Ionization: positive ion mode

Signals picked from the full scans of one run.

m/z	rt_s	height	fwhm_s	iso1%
142.988	747	1.3e1	4	-
366.375	748	2.8e1	4	-
817.495	748	1.2e1	4	-
112.955	748	1.0e1	6	-
143.955	748	3.5e1	9	-
101.505	748	1.5e1	8	-
301.138	749	2.2e1	6	-
140.955	749	2.1e1	4	-
284.909	749	1.0e1	7	-
113.012	750	3.2e1	25	-
154.968	750	1.9e1	4	-
149.020	750	1.7e1	6	-
115.963	751	3.6e1	23	-
283.229	751	1.1e1	3	-
128.951	752	2.3e1	7	-
512.408	753	1.7e1	4	-
241.878	754	2.3e1	12	-
138.966	754	1.3e1	4	-
143.958	755	4.2e1	6	-
366.365	755	3.6e1	8	-
157.079	756	2.0e1	7	-
101.068	757	2.4e1	9	-
140.952	757	1.9e1	8	-
112.515	757	2.3e1	11	-
128.944	757	1.8e1	4	-
156.984	759	1.5e1	4	-
130.964	760	1.0e1	5	-
111.517	760	4.3e1	14	-
125.967	760	1.7e1	9	-
142.986	760	1.6e1	4	-
117.958	760	1.5e1	8	-
141.981	761	2.2e1	4	-
101.007	762	1.0e1	7	-
337.270	762	2.9e1	8	-
178.992	762	1.4e1	5	-
429.314	763	4.9e1	17	-
522.343	763	3.7e1	4	-
140.992	763	2.9e1	8	-
125.963	763	1.3e1	5	-
512.401	763	1.2e1	3	-
184.982	764	3.9e1	3	-
385.287	764	3.1e1	8	-
112.516	764	2.3e1	8	-
338.263	764	1.0e1	4	-
243.882	765	2.1e1	12	-
182.963	765	3.3e1	4	-
223.985	765	2.3e1	12	-
128.951	766	2.2e1	14	-
386.295	766	1.0e1	5	-
157.081	767	1.9e1	5	-
113.961	767	3.4e1	8	-
337.259	767	2.9e1	7	-
186.967	768	3.8e1	5	-
142.991	768	1.8e1	2	-
531.258	768	1.3e1	5	-
429.307	769	4.7e1	5	-
430.323	769	1.8e1	5	-
144.979	769	1.0e1	4	-
241.878	769	2.7e1	6	-
126.964	769	1.0e1	4	-
182.963	770	3.5e1	4	-
113.965	770	3.1e1	3	-
110.013	770	2.5e1	8	-
110.016	771	3.1e1	25	-
101.065	771	1.5e1	6	-
140.992	772	3.3e1	6	-
165.985	772	1.9e1	9	-
100.010	772	1.6e1	12	-
137.962	772	1.2e1	12	-
117.954	773	1.1e1	7	-
124.955	773	1.1e1	4	-
141.984	774	2.0e1	5	-
184.983	775	5.1e1	12	-
385.288	775	4.3e1	7	-
509.283	775	1.2e1	6	-
165.984	776	2.2e1	5	-
363.298	776	1.4e1	5	-
429.307	776	3.5e1	6	-
128.947	776	1.8e1	14	-
125.966	777	1.8e1	7	-
473.334	777	1.8e1	3	-
138.968	778	1.5e1	7	-
140.994	778	3.4e1	4	-
144.979	779	1.6e1	7	-
301.133	779	1.1e1	3	-
340.356	779	2.9e1	4	-
341.258	779	2.0e1	8	-
142.987	779	1.8e1	4	-
110.016	780	3.0e1	18	-
113.011	780	3.0e1	19	-
114.015	780	1.0e1	6	-
140.989	780	2.6e1	3	-
313.909	780	1.3e1	8	-
363.307	781	1.8e1	3	-
100.955	782	1.3e1	4	-
575.401	783	1.1e1	5	-
165.977	783	2.1e1	4	-
117.958	783	1.2e1	10	-
385.278	784	2.3e1	4	-
145.953	784	2.4e1	6	-
